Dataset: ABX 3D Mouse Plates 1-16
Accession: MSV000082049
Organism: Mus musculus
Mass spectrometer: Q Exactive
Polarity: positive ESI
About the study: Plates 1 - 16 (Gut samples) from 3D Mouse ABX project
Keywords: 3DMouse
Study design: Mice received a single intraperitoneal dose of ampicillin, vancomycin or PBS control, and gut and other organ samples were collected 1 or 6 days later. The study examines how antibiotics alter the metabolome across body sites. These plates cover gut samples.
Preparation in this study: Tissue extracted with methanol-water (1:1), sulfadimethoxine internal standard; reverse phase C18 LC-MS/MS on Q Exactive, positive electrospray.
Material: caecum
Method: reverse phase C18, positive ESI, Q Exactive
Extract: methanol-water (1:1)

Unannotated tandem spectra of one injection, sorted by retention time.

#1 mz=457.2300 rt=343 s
strong (>30%): 457.232 146.982
medium (5-30%): 311.258 385.851 385.797 358.005 89.964 75.046

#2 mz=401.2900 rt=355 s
strong (>30%): 401.288 115.037
medium (5-30%): 145.061 56.019

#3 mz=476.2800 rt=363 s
strong (>30%): 433.233 313.273
medium (5-30%): 415.223 120.967 476.276 434.236 195.003
weak (<5%): 353.268 145.997 57.071

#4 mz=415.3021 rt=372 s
strong (>30%): 415.304 115.037
medium (5-30%): 119.086
weak (<5%): 145.061 112.150

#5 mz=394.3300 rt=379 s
strong (>30%): 394.330
medium (5-30%): 155.011
weak (<5%): 164.116 150.187 198.138 162.198 69.043 76.074 56.070

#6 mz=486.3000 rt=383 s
strong (>30%): 443.254 176.993
medium (5-30%): 146.982 425.241 444.255 145.998 443.313 363.287
weak (<5%): 195.003

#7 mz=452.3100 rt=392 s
strong (>30%): 280.300 298.310
medium (5-30%): 452.313 434.303 84.081 155.010 281.303
weak (<5%): 115.036 299.313

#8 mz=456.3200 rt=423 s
strong (>30%): 456.322 321.277
medium (5-30%): 115.036 155.010
weak (<5%): 322.279 98.984 314.277 165.940 196.977 50.032

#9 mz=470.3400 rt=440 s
strong (>30%): 470.337 321.277
weak (<5%): 90.977 213.089 321.314 155.010

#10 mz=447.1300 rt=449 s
strong (>30%): 90.977 183.042 155.010
medium (5-30%): 98.984 299.197 186.968 161.066 201.072 428.428 212.977 56.002

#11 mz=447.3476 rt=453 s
strong (>30%): 447.347 183.042 155.011
medium (5-30%): 223.096 209.082 251.128 237.113 98.984 195.065 299.234 195.849 154.990
weak (<5%): 55.894

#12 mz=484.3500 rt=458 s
strong (>30%): 484.353 321.276
weak (<5%): 452.825 136.084

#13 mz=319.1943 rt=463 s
strong (>30%): 319.194
medium (5-30%): 56.965
weak (<5%): 316.921 72.057

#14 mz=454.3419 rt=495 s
strong (>30%): 454.344
medium (5-30%): 172.050 305.281 422.209
weak (<5%): 293.201 368.356 71.925 60.921

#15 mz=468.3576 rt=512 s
strong (>30%): 468.358
medium (5-30%): 186.066 305.282
weak (<5%): 407.951 320.222 66.977 155.839

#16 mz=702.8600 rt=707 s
strong (>30%): 226.952 158.964 90.977
medium (5-30%): 362.927
weak (<5%): 294.939

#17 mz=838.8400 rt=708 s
strong (>30%): 226.952 158.964 90.977
medium (5-30%): 362.927 430.913 294.939

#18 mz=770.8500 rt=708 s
strong (>30%): 226.952 158.964 90.977
medium (5-30%): 362.927 430.914
weak (<5%): 294.939

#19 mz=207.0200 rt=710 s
strong (>30%): 115.964 133.975
medium (5-30%): 184.002 116.972 165.991
weak (<5%): 156.991
